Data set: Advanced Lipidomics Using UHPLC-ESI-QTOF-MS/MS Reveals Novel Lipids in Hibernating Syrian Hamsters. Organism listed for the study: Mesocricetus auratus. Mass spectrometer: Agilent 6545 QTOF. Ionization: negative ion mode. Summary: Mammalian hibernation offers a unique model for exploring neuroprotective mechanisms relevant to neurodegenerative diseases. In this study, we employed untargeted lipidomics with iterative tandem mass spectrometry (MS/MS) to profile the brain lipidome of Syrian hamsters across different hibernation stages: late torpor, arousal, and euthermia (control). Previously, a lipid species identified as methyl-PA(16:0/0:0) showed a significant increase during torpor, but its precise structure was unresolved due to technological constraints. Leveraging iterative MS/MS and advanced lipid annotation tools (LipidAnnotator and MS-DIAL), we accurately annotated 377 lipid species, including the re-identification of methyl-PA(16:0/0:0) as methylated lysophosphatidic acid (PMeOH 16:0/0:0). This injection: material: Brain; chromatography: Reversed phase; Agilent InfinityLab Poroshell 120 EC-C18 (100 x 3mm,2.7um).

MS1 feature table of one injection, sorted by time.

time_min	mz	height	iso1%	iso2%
3.09	485.347	1.2e3	29	-
3.09	377.228	9.0e2	-	-
3.09	661.526	9.0e2	55	-
3.09	363.230	7.5e2	-	-
3.09	459.231	7.0e2	-	-
3.09	368.281	6.7e2	-	-
3.09	393.267	6.6e2	-	-
3.11	578.346	1.9e3	37	-
3.11	433.331	1.6e3	-	-
3.11	525.343	1.4e3	-	-
3.11	255.863	9.3e2	-	-
3.11	567.330	1.3e3	-	-
3.11	571.493	1.2e3	-	-
3.11	401.305	1.1e3	36	-
3.11	562.350	9.0e2	47	-
3.12	576.367	1.1e3	-	-
3.12	551.358	7.8e2	47	-
3.12	535.306	6.6e2	-	-
3.12	581.347	1.3e3	29	-
3.12	577.369	7.1e2	-	-
3.13	375.275	2.7e3	22	-
3.13	545.369	1.8e3	41	-
3.16	548.336	1.1e3	-	-
3.16	549.322	9.0e2	-	-
3.17	305.248	3.7e3	24	-
3.17	763.403	1.4e3	39	-
3.17	554.514	1.2e3	-	-
3.17	555.515	8.6e2	-	-
3.17	121.029	7.0e2	-	-
3.18	637.356	8.8e2	-	-
3.18	477.298	2.1e3	36	-
3.19	298.274	2.1e3	23	-
3.19	293.248	1.0e3	-	-
3.19	441.320	6.9e2	-	-
3.19	636.352	2.0e3	-	-
3.20	382.296	1.7e3	-	-
3.20	372.283	1.1e3	-	-
3.20	902.504	6.4e2	-	-
3.20	131.034	6.1e2	-	-
3.21	650.367	2.4e3	35	21
